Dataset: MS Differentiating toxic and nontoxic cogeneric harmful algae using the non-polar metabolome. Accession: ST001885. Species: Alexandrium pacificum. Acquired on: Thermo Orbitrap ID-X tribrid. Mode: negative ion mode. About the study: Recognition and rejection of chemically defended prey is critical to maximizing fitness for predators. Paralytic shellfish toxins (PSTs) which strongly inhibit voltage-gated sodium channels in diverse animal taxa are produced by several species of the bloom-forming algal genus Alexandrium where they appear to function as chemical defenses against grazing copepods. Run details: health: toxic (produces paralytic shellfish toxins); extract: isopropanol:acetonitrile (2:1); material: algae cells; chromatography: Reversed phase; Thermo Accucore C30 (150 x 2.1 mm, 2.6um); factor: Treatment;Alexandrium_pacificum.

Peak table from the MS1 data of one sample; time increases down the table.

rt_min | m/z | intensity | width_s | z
4.82 | 975.955 | 7.1e5 | 4 | 1
4.82 | 649.614 | 6.4e5 | 11 | -
4.82 | 769.547 | 4.5e5 | 6 | 1
4.82 | 733.672 | 2.1e5 | 8 | -
4.83 | 843.527 | 8.4e5 | 4 | 1
4.83 | 663.630 | 4.6e5 | 7 | 1
4.83 | 979.667 | 2.4e5 | 4 | 1
4.83 | 820.317 | 1.9e5 | 5 | 1
4.84 | 661.614 | 7.4e5 | 6 | 1
4.84 | 581.457 | 6.2e5 | 5 | 1
4.84 | 842.555 | 5.5e5 | 5 | 1
4.84 | 636.521 | 5.2e5 | 6 | 1
4.84 | 779.547 | 3.8e5 | 4 | 1
4.84 | 493.464 | 3.6e5 | 7 | -
4.84 | 549.490 | 3.5e5 | 6 | -
4.84 | 693.640 | 3.3e5 | 4 | 1
4.84 | 998.514 | 2.4e5 | 4 | 1
4.84 | 793.658 | 2.2e5 | 5 | -
4.84 | 593.587 | 2.1e5 | 8 | -
4.84 | 1001.971 | 1.7e5 | 3 | -
4.84 | 1111.961 | 1.6e5 | 3 | 1
4.84 | 872.626 | 1.6e5 | 6 | -
4.85 | 659.489 | 5.4e5 | 3 | 1
4.85 | 844.571 | 2.4e5 | 5 | 1
4.85 | 513.457 | 1.9e5 | 4 | -
4.85 | 1275.958 | 1.4e5 | 4 | 1
4.86 | 689.500 | 4.4e5 | 5 | 1
4.86 | 637.461 | 2.6e5 | 5 | 1
4.86 | 677.515 | 2.5e5 | 4 | -
4.86 | 680.628 | 2.1e5 | 30 | -
4.86 | 649.460 | 1.8e5 | 4 | 1
4.86 | 702.500 | 9.1e5 | 4 | -
4.86 | 792.655 | 6.1e5 | 6 | -
4.86 | 705.640 | 3.6e5 | 9 | -
4.86 | 845.688 | 3.4e5 | 7 | 1
4.86 | 678.518 | 1.9e5 | 4 | -
4.86 | 1301.973 | 1.6e5 | 3 | 1
4.87 | 729.531 | 8.2e5 | 4 | 1
4.87 | 903.582 | 6.8e5 | 4 | 1
4.87 | 771.484 | 2.7e5 | 5 | 1
4.87 | 825.566 | 2.4e5 | 4 | 1
4.88 | 829.543 | 2.5e5 | 5 | 1
4.88 | 785.536 | 2.4e5 | 7 | 1
4.89 | 775.508 | 1.7e5 | 6 | 1
4.91 | 1115.609 | 1.7e5 | 3 | 1
4.93 | 750.529 | 8.4e5 | 5 | 1
4.94 | 810.276 | 5.4e5 | 5 | 1
4.94 | 624.521 | 4.8e5 | 4 | 1
4.94 | 159.975 | 4.4e5 | 5 | -
4.94 | 740.519 | 1.5e5 | 4 | -
4.94 | 1107.703 | 1.4e5 | 6 | 1
4.95 | 649.524 | 3.0e5 | 5 | -
4.95 | 991.631 | 2.7e5 | 9 | 1
4.95 | 614.492 | 1.8e5 | 3 | 1
4.95 | 856.571 | 1.6e5 | 4 | 1
4.96 | 652.484 | 6.0e5 | 4 | -
4.96 | 627.464 | 3.1e5 | 6 | 1
4.96 | 609.473 | 2.4e5 | 3 | -
4.96 | 666.531 | 2.3e5 | 5 | 1
4.96 | 622.505 | 1.8e5 | 4 | 1
4.96 | 156.981 | 1.6e5 | 6 | -
4.96 | 1201.943 | 1.4e5 | 3 | 1
4.98 | 692.547 | 2.5e5 | 5 | 1
4.98 | 699.476 | 4.4e5 | 5 | 1
4.98 | 870.548 | 1.8e5 | 6 | 1
4.99 | 830.637 | 2.5e5 | 5 | 1
4.99 | 703.563 | 2.3e5 | 6 | 1
4.99 | 673.460 | 2.2e5 | 6 | 1
4.99 | 843.672 | 2.2e5 | 8 | -
4.99 | 923.525 | 1.7e5 | 5 | 1
5.00 | 709.505 | 5.5e5 | 6 | 1
5.00 | 855.537 | 5.3e5 | 6 | 1
5.00 | 683.489 | 3.3e5 | 7 | 1
5.01 | 580.494 | 9.2e5 | 5 | 1
5.02 | 752.516 | 3.4e5 | 5 | -
5.02 | 664.633 | 2.0e5 | 10 | -
5.02 | 564.507 | 2.0e5 | 9 | -
5.02 | 823.483 | 1.7e5 | 5 | 1
5.02 | 623.589 | 1.4e5 | 12 | -
5.02 | 844.676 | 1.4e5 | 7 | -
5.04 | 726.500 | 3.2e5 | 7 | -
5.04 | 814.561 | 2.7e5 | 7 | 1
5.04 | 674.536 | 2.3e5 | 8 | 1
5.04 | 747.589 | 1.5e5 | 6 | -
5.05 | 563.504 | 4.0e5 | 9 | -
5.05 | 955.667 | 2.6e5 | 4 | 1
5.05 | 606.510 | 2.5e5 | 6 | 1
5.05 | 739.516 | 2.4e5 | 11 | -
5.06 | 663.630 | 3.9e5 | 17 | -
5.06 | 1149.365 | 1.7e5 | 4 | 1
5.07 | 706.563 | 4.0e5 | 4 | 1
5.07 | 685.470 | 1.5e5 | 4 | -
5.07 | 819.709 | 1.4e5 | 11 | -
5.08 | 659.489 | 8.5e5 | 4 | -
5.08 | 655.515 | 7.0e5 | 4 | 1
5.08 | 622.586 | 5.4e5 | 18 | -
5.08 | 661.614 | 4.7e5 | 15 | 1
5.08 | 1301.975 | 3.1e5 | 4 | 1
5.08 | 248.961 | 2.8e5 | 9 | -
5.08 | 493.463 | 2.2e5 | 5 | 1
